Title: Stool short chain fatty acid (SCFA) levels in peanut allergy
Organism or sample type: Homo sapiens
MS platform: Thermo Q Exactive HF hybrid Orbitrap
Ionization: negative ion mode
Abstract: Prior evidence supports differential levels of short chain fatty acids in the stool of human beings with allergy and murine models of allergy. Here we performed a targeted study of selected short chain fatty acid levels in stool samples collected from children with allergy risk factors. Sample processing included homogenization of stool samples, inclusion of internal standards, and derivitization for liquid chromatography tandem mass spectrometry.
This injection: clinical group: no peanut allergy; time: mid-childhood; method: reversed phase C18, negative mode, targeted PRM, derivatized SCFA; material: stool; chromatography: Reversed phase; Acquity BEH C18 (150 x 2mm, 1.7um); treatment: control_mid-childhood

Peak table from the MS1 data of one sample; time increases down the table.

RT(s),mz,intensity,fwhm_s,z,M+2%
299,289.8898,7.8e3,8,-,-
299,306.8582,7.6e3,1,-,-
299,247.8896,7.2e3,7,-,-
299,165.8932,6.8e3,3,-,-
299,278.9368,5.8e3,2,-,-
299,201.9052,8.8e3,20,-,-
299,243.1232,8.5e3,1,-,-
299,151.0388,6.7e3,2,-,-
299,284.9059,8.1e3,5,-,-
299,334.1153,7.4e3,2,-,-
299,218.8733,6.7e3,4,-,-
299,271.9067,6.3e3,4,-,-
300,324.9420,7.2e3,3,-,-
300,171.0189,7.0e3,2,-,-
300,256.9201,6.9e3,2,-,-
300,385.9384,6.5e3,6,-,-
300,423.8424,9.7e3,4,-,-
300,470.8854,8.9e3,25,-,-
300,460.8566,7.5e3,3,-,-
300,187.9104,7.3e3,8,-,-
300,320.8904,7.1e3,3,-,-
300,162.9071,7.0e3,8,-,-
300,359.8521,6.0e3,2,-,-
300,174.9965,1.6e4,11,-,-
300,384.8619,7.6e3,9,-,-
300,269.9057,7.4e3,4,-,-
300,224.9024,5.9e3,4,-,-
300,191.9303,7.1e3,5,-,-
300,226.0690,6.4e3,4,-,-
300,242.8992,6.2e3,3,-,-
300,165.9592,6.0e3,5,-,-
300,174.9329,5.7e3,2,-,-
301,368.9188,6.7e3,2,-,-
301,159.8588,6.3e3,5,-,-
301,274.9598,6.3e3,2,-,-
301,358.8192,6.4e3,4,-,-
301,239.8960,8.5e3,12,-,-
301,168.9470,6.7e3,11,-,-
301,301.9340,6.5e3,2,-,-
302,308.9114,7.6e3,9,-,-
302,273.9229,7.5e3,3,-,-
302,469.9122,6.7e3,6,-,-
302,210.9827,9.5e3,21,-,-
302,173.0444,7.5e3,9,-,-
302,250.8835,7.1e3,2,-,-
302,366.9301,6.8e3,6,-,-
302,452.8712,6.2e3,3,-,-
303,199.0966,6.2e3,3,-,-
303,333.9146,6.0e3,4,-,-
303,360.1045,1.9e4,6,-,-
303,165.9295,8.1e3,14,-,-
303,464.8685,8.0e3,17,-,-
303,152.9242,6.8e3,11,-,-
303,215.0665,5.8e3,2,-,-
303,258.8916,7.8e3,9,-,-
303,161.8928,7.4e3,4,-,-
303,242.8868,7.4e3,5,-,-
303,417.9245,7.3e3,7,-,-
303,356.9403,6.5e3,3,-,-
303,265.9101,9.2e3,16,-,-
303,306.8769,7.6e3,7,-,-
303,172.8291,6.2e3,3,-,-
303,337.0608,5.9e3,2,-,-
304,309.8560,8.5e3,4,-,-
304,165.8932,7.6e3,5,-,-
304,424.9112,7.2e3,3,-,-
304,208.9161,5.9e3,4,-,-
304,200.9972,5.8e3,5,-,-
304,269.0485,1.5e4,23,-,-
304,191.9304,9.1e3,5,-,-
304,312.8751,8.5e3,13,-,-
304,234.9309,6.3e3,4,-,-
304,207.9752,6.2e3,2,-,-
305,196.8841,8.4e3,9,-,-
305,462.8784,7.2e3,8,-,-
305,236.9116,7.1e3,5,-,-
305,231.8706,5.8e3,3,-,-
305,460.8564,6.9e3,3,-,-
305,161.0444,6.3e3,2,-,-
305,495.8456,5.8e3,3,-,-
306,314.9235,9.5e3,34,-,-
306,340.8765,7.6e3,5,-,-
306,367.9060,7.2e3,4,-,-
306,183.9135,7.2e3,18,-,-
306,463.8953,1.0e4,30,-,-
306,333.8771,8.8e3,3,-,-
306,164.8943,8.0e3,5,-,-
306,168.9475,7.7e3,6,-,-
306,259.9090,7.6e3,3,-,-
306,213.0372,7.0e3,6,-,-
306,350.9233,6.4e3,3,-,-
306,318.9516,6.3e3,2,-,-
306,423.8423,8.9e3,5,-,-
306,282.9530,6.5e3,6,-,-
306,333.0176,6.5e3,3,-,-
306,189.9066,5.9e3,4,-,-
306,284.9060,5.9e3,5,-,-
306,233.9174,5.8e3,2,-,-
306,199.0016,6.5e3,3,-,-
306,231.0868,6.4e3,2,-,-
306,318.8649,6.2e3,4,-,-
307,239.9344,8.7e3,4,-,-
307,261.8505,7.9e3,7,-,-
307,158.8917,7.1e3,3,-,-
307,313.8799,7.0e3,4,-,-
307,314.8731,6.8e3,4,-,-
307,319.8885,6.8e3,5,-,-
307,282.8795,6.7e3,2,-,-
307,150.8854,6.7e3,5,-,-
307,306.8581,8.1e3,21,-,-
307,159.0844,7.6e3,5,-,-
307,247.8896,6.9e3,9,-,-
307,166.9601,7.2e3,4,-,-
307,281.8543,6.7e3,6,-,-
307,215.0666,6.6e3,2,-,-
307,400.9089,6.5e3,4,-,-
307,226.0690,5.8e3,4,-,-
307,289.8899,5.8e3,2,-,-
308,323.0992,1.1e4,2,-,-
308,152.8824,7.5e3,13,-,-
308,273.9229,7.0e3,5,-,-
308,306.8769,6.5e3,2,-,-
308,237.9554,8.4e3,3,-,-
308,234.1574,8.1e3,8,-,-
308,174.9329,7.0e3,3,-,-
308,164.8350,6.9e3,2,-,-
308,198.8848,6.8e3,1,-,-
308,184.8887,6.8e3,13,-,-
308,175.1156,1.7e4,3,-,-
308,384.8743,8.3e3,21,-,-
308,387.8755,7.2e3,22,-,-
308,292.8999,6.8e3,3,-,-
308,201.1123,5.7e3,2,-,-
309,246.9228,7.9e3,4,-,-
309,186.9112,7.8e3,26,-,-
309,163.9401,7.5e3,16,-,-
309,368.9188,6.7e3,3,-,-
309,324.8582,6.7e3,4,-,-
309,323.8999,9.6e3,8,-,-
309,312.9348,8.5e3,9,-,-
309,462.8782,7.3e3,1,-,-
309,168.9469,9.1e3,5,-,-
309,301.0746,8.2e3,8,-,-
310,217.9579,8.8e3,1,-,-
310,343.8930,9.8e3,43,-,-
310,340.8765,6.6e3,7,-,-
310,356.9403,6.6e3,6,-,-
310,387.9429,1.6e4,4,-,-
310,389.9401,9.6e3,4,-,-
310,175.0600,8.8e3,42,-,-
310,317.9215,6.8e3,2,-,-
310,362.9745,2.3e4,4,-,-
310,391.0213,1.2e4,4,-,-
310,218.9695,9.8e3,57,-,-
310,383.0072,9.4e3,2,-,-
310,384.8619,8.2e3,2,-,-
310,242.8868,7.9e3,11,-,-
310,433.8360,7.4e3,5,-,-
310,187.9103,7.2e3,7,-,-
310,213.0760,6.4e3,4,-,-
310,244.9848,6.1e3,2,-,-
311,383.0368,1.7e4,3,-,-
311,377.0708,1.7e4,4,-,-
311,367.0420,1.4e4,4,-,-
311,450.9944,1.1e4,3,-,-
311,451.0244,8.3e3,2,-,-
311,333.9145,8.2e3,3,-,-
311,378.9953,7.8e3,2,-,-
311,460.8564,7.3e3,3,-,-
311,250.9150,6.9e3,4,-,-
311,282.8794,6.5e3,5,-,-
311,179.0338,6.2e3,2,-,-
311,397.9715,1.7e4,4,-,-
311,416.0431,1.3e4,3,-,-
311,457.0116,1.3e4,4,-,-
311,377.0584,8.8e3,2,-,-
311,259.9090,8.3e3,5,-,-
311,201.9051,7.8e3,7,-,-
311,266.9940,7.4e3,9,-,-
311,361.9665,1.5e4,5,-,-
311,383.0274,1.1e4,4,-,-
311,168.9470,8.5e3,5,-,-
311,247.8896,8.0e3,3,-,-
311,199.0014,6.7e3,3,-,-
311,439.4241,5.9e3,2,-,-
312,173.9359,7.5e3,10,-,-
312,165.9294,8.6e3,14,-,-
312,355.8546,8.2e3,6,-,-
312,289.8897,8.1e3,3,-,-
312,198.9217,7.9e3,13,-,-
312,239.8959,7.8e3,13,-,-
312,324.9420,7.7e3,17,-,-
312,162.9071,6.7e3,1,-,-
312,312.9348,6.3e3,2,-,-
312,187.8877,8.6e3,19,-,-
312,423.8422,8.0e3,4,-,-
312,200.9971,6.7e3,3,-,-
313,375.8430,7.6e3,5,-,-
313,265.9097,7.3e3,3,-,-
313,417.9244,7.3e3,5,-,-
